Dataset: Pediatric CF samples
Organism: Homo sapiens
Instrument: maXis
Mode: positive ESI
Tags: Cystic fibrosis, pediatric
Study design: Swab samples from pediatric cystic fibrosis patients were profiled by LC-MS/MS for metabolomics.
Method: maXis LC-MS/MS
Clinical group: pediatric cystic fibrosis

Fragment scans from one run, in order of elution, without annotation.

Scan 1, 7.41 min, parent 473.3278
strong (>30%): 133.0821 177.1101
medium (5-30%): 89.0555 113.1289 117.0879 124.0759 131.0649 134.0838 144.0730 146.0880 149.0568 178.1109 221.1348 233.0779 259.1150 261.1072 283.1744 309.1896 327.1975 333.1884 375.2015 377.2194 419.2195 437.2301 471.1394

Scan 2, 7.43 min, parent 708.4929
strong (>30%): 708.4935
medium (5-30%): 365.1339 366.1356
weak (<5%): 133.0821 355.2819

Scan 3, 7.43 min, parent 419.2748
strong (>30%): 419.2758
medium (5-30%): 105.0297 150.9992 163.0483 163.0708 169.0107 293.1299 417.2123
weak (<5%): 73.0242 89.0555 97.0559 102.0633 111.1042 127.0322 133.0809 141.0093 149.0560 163.1419 164.0867 171.0589 179.0489 187.0159 197.0095 207.0394 217.0899 235.0341 251.0888 253.0397 253.0666 257.1815 283.1741 294.1335 333.1718 363.1819 399.1754 399.2112

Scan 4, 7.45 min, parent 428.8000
strong (>30%): 89.0582 133.0804 144.0773 177.1096 289.1598 333.1832 375.1956 377.2115
medium (5-30%): 127.1454 134.0865 147.0419 155.0971 174.0784 175.1430 209.1505 225.1662 241.1537 265.1559 309.2787 371.2371 393.1971 409.3455 416.1927

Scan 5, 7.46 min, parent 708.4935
strong (>30%): 708.4930
medium (5-30%): 365.1326 366.1353
weak (<5%): 355.2836

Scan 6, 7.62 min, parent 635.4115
strong (>30%): 633.4174 635.4107
medium (5-30%): 337.1031 338.1111
weak (<5%): 133.0795 149.0606 165.0889 165.1231 169.0802 194.1181 195.0991 200.0289 227.1595 233.0755 253.0755 268.2952 282.2880 291.1543 292.2237 313.1807 319.2103 321.1189 323.1765 338.1487 339.1027 355.2134 399.2760 413.2504 423.2618 458.3342 503.3250 539.2812 591.3735 601.2591 617.4108 632.4278

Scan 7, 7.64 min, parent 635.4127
strong (>30%): 633.4196 635.4109
medium (5-30%): 337.1018 632.4223
weak (<5%): 83.0444 180.1065 193.1424 201.7671 203.0338 234.0773 236.1324 251.0688 267.0508 269.0652 269.1524 289.1596 319.2208 328.3234 337.0627 338.1080 341.2707 347.2015 356.1065 356.2841 371.2148 423.2051 423.2713 466.8401 475.2926 491.3136 547.3565 575.4151 591.3707 592.3856 594.1614 633.3439

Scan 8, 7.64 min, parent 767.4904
strong (>30%): 765.5284 767.4903
medium (5-30%): 275.1990 337.1044 707.4841 723.4407
weak (<5%): 95.0787 145.0966 151.0910 207.1370 232.1337 235.1316 269.1530 286.1290 295.2134 308.1919 344.8503 356.2930 365.1330 419.3536 423.2426 428.0020 429.3694 441.2402 443.3212 460.2382 465.0475 519.3285 535.3416 566.2684 605.6293 645.3417 708.4913 724.4702 765.2664 765.4253

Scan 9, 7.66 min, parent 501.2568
strong (>30%): 445.1921 501.2557
medium (5-30%): 215.0415 233.0535 343.1266 345.1416 371.1209 399.1861 401.2045 427.1824 446.1965
weak (<5%): 158.9796 167.1379 207.0928 216.0423 243.0784 247.1989 261.1156 269.0500 271.0627 287.0663 289.0903 297.0415 315.0566 319.1359 327.1292 333.0671 344.1256 372.1318 389.1314 400.1966 402.2062 428.1854 447.1947 486.3504 499.3672

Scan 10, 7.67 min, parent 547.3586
strong (>30%): 545.3594 547.3585
medium (5-30%): 233.0809 337.1003 503.3224
weak (<5%): 117.0864 161.1346 205.0108 211.0595 218.9992 225.1005 233.1696 248.2194 253.1017 259.0931 273.0698 277.1765 305.2057 307.0567 323.0763 326.1218 338.1123 339.1031 345.1956 357.1853 357.2637 364.2079 371.2374 377.2266 411.3606 415.2732 433.2754 487.3598 519.2588 524.3276 529.3595

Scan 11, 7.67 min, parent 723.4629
strong (>30%): 723.4628
medium (5-30%): 337.1013 365.1404 721.5083
weak (<5%): 121.0630 133.1022 179.1045 195.2471 199.0560 227.1203 229.1377 252.1626 273.2739 292.2310 295.0999 340.7188 345.1980 355.2741 362.1708 371.2301 379.2025 391.2029 408.1782 409.1587 409.2222 411.2015 419.1880 455.2585 459.2950 497.3942 535.3460 629.1401 663.4785 679.4192 680.4477 721.3814

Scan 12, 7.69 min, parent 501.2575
strong (>30%): 501.2577
medium (5-30%): 215.0398 315.0657 371.1185 389.1326 399.1964 401.2055 427.1835 443.3325 445.1965 499.3675
weak (<5%): 109.0957 121.0953 123.1126 165.0854 177.1073 227.0772 233.0575 271.1738 287.0616 289.0756 295.2218 297.0506 315.1958 327.1273 333.2236 339.2157 343.1261 345.1406 373.1280 400.1931 402.2158 414.2930 428.1854 446.1991 487.3187

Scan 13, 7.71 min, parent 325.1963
strong (>30%): 186.2171 325.1943
medium (5-30%): 129.0665 184.2010 187.2227 270.1344
weak (<5%): 95.0454 109.0970 113.0180 123.1159 131.0318 133.0929 137.1293 143.0761 145.0287 165.0060 186.1891 204.0611 205.0293 207.0479 215.0176 233.0074 245.1855 249.1554 253.0486 269.1307 299.1904 311.3443 319.0507 321.0886

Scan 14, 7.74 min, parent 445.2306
strong (>30%): 443.3320
medium (5-30%): 179.0647 259.0307 315.0945 333.1034 389.1682 445.2299
weak (<5%): 177.0249 231.0365 260.0336 277.0426 287.0998 316.0994 334.1100 343.1624 345.1743 371.1567 390.1702

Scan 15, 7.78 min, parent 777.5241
strong (>30%): 355.2797 445.2305
medium (5-30%): 356.2838 446.2354
weak (<5%): 237.0504 357.2863 367.1835 371.1587 389.1667 423.2509 424.2520 447.2372

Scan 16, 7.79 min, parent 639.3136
strong (>30%): 325.1959 337.1028
medium (5-30%): 326.1985 338.1039
weak (<5%): 217.0989 327.2016 341.1670 635.4358 637.4031

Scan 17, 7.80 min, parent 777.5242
strong (>30%): 355.2800 445.2304
medium (5-30%): 356.2836 446.2335
weak (<5%): 180.9880 315.0909 357.2905 389.1700 423.2492 424.2555 447.2358

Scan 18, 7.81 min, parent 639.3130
strong (>30%): 325.1969 337.1022
medium (5-30%): 326.1992 338.1059
weak (<5%): 217.1057 269.1353 327.2024 339.1060 636.4164 637.4139

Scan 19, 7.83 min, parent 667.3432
strong (>30%): 325.1955 365.1339 664.4665
medium (5-30%): 326.2013 355.2784 366.1372 663.4612 665.4675
weak (<5%): 124.9961 139.0754 144.0732 149.0594 191.0666 233.0809 243.0955 247.1976 269.1286 289.1048 311.2520 327.1982 356.2855 365.0928 365.3375 366.1978 367.1382 367.1898 367.2314 369.2246 389.2530 441.1318 455.1071 486.4322 575.1732 611.3277 664.3809 665.1968

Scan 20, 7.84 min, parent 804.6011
strong (>30%): 133.0814 177.1103 503.2420 804.6011
medium (5-30%): 149.0616 159.0779 161.1147 163.0708 178.1123 179.1247 197.2252 221.1352 239.1427 241.2492 285.2780 309.1829 325.1939 327.2032 329.3036 353.2200 397.2453 415.2441 441.2687 445.2366 461.2249 462.2086 499.1801 503.3165 504.2463 505.2448 532.3065 591.3606 787.5764 788.5773 801.4674 802.4804

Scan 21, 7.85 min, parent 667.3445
strong (>30%): 325.1960 365.1335
medium (5-30%): 326.1996 355.2809 366.1376 663.4575 664.4655 665.4689
weak (<5%): 111.1127 119.0795 125.0179 133.0833 149.0601 161.1303 178.1140 243.0984 261.7990 269.1310 272.1537 343.2223 356.2842 365.2288 367.1346 367.1871 367.2149 371.2299 376.2453 398.3688 486.4141 487.4113 543.1624 627.3813 665.1983

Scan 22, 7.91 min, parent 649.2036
strong (>30%): 337.1023 649.2021
medium (5-30%): 149.0562 338.1045 365.1338 527.1638 528.1679 647.4122
weak (<5%): 105.0290 133.0815 150.0616 163.0710 184.0713 193.0868 335.0907 337.0611 337.1800 355.2899 529.1730 585.4262 647.4821 647.5213

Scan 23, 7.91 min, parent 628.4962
strong (>30%): 261.1073 325.1964 337.1029 409.1241
medium (5-30%): 89.0604 105.0316 107.0827 117.0858 133.0811 149.0540 159.1124 163.0730 164.0777 177.1099 287.2013 311.2585 312.2534 326.1956 338.1022 375.1991 381.3479 393.3455 395.3657 396.3674 409.3408 410.1332 413.3744 414.3800 427.3591 428.3570 507.2003 628.4910
weak (<5%): 131.0602 221.1355 272.1227 295.0341

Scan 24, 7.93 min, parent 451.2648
strong (>30%): 451.2635
medium (5-30%): 179.0682 180.0708 395.1975
weak (<5%): 85.0578 89.0529 97.0610 123.1092 133.0826 149.0551 150.0748 159.1152 181.0732 183.0474 188.1371 191.1010 197.1289 201.1262 207.0627 209.0681 215.0282 225.0939 247.1669 262.1642 285.1261 325.2149 332.2997 337.1072 339.1339 340.2782 369.2793 388.2521 396.2060 413.3597 435.3367 437.3381

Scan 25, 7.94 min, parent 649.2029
strong (>30%): 337.1024 649.2021
medium (5-30%): 149.0564 338.1048 365.1354 527.1635
weak (<5%): 105.0281 119.0492 133.0813 150.0613 163.0719 215.0647 311.2477 339.1040 355.2823 411.1295 412.1383 528.1694 647.4177 647.4908

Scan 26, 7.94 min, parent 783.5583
strong (>30%): 355.2797 451.2648
medium (5-30%): 356.2827 452.2651
weak (<5%): 151.0910 281.1360 282.1357 357.2851 453.2741

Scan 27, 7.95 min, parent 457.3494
strong (>30%): 457.3485
medium (5-30%): 175.1132 189.1597 207.1714 215.1412 229.1557 247.1707 441.3172
weak (<5%): 95.0819 103.0301 107.0753 118.9637 121.0958 133.0970 135.1139 136.0772 142.0662 142.0893 144.0561 149.0592 163.0728 165.0853 169.0922 179.0659 195.1181 208.0956 209.0423 225.0656 243.1093 243.1720 245.0651 248.1652 329.2418 337.0952 437.3452 455.3403

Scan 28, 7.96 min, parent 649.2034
strong (>30%): 337.1026 649.2034
medium (5-30%): 105.0289 149.0558 338.1069 527.1668
weak (<5%): 106.0322 119.0442 124.9987 131.0438 147.0426 150.0589 163.0708 169.0252 193.0861 213.0470 291.0612 339.1109 355.2848 363.1172 365.1339 457.1242 528.1669 529.1744 647.4252

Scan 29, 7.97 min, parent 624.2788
strong (>30%): 105.0291 163.0717 311.2537 337.1021
medium (5-30%): 133.0841 149.0566 164.0768 207.0578 312.2568 325.1965 338.1037 563.2872 621.4380
weak (<5%): 89.0554 135.0982 150.0633 161.0888 177.1047 235.0537 255.0786 311.2032 311.3324 321.2345 326.2082 337.2177 356.2921 366.1388 383.3625 389.1546 393.3477 409.1147 411.3638 413.3746 427.1774 428.3694 587.3209

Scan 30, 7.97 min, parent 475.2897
strong (>30%): 123.0038 141.0143 159.0252 169.0091 187.0209
medium (5-30%): 142.0180 170.0122 188.0238 197.0061 197.0768 215.0164 271.0762
weak (<5%): 99.0034 111.1132 113.0188 125.0179 141.0474 143.0284 151.0012 160.0310 160.0823 169.1218 179.0717 187.0583 191.0724 194.1165 201.1631 216.0181 222.1094 233.0274 241.0730 269.2351 293.0240 353.2595 456.3306 473.3293
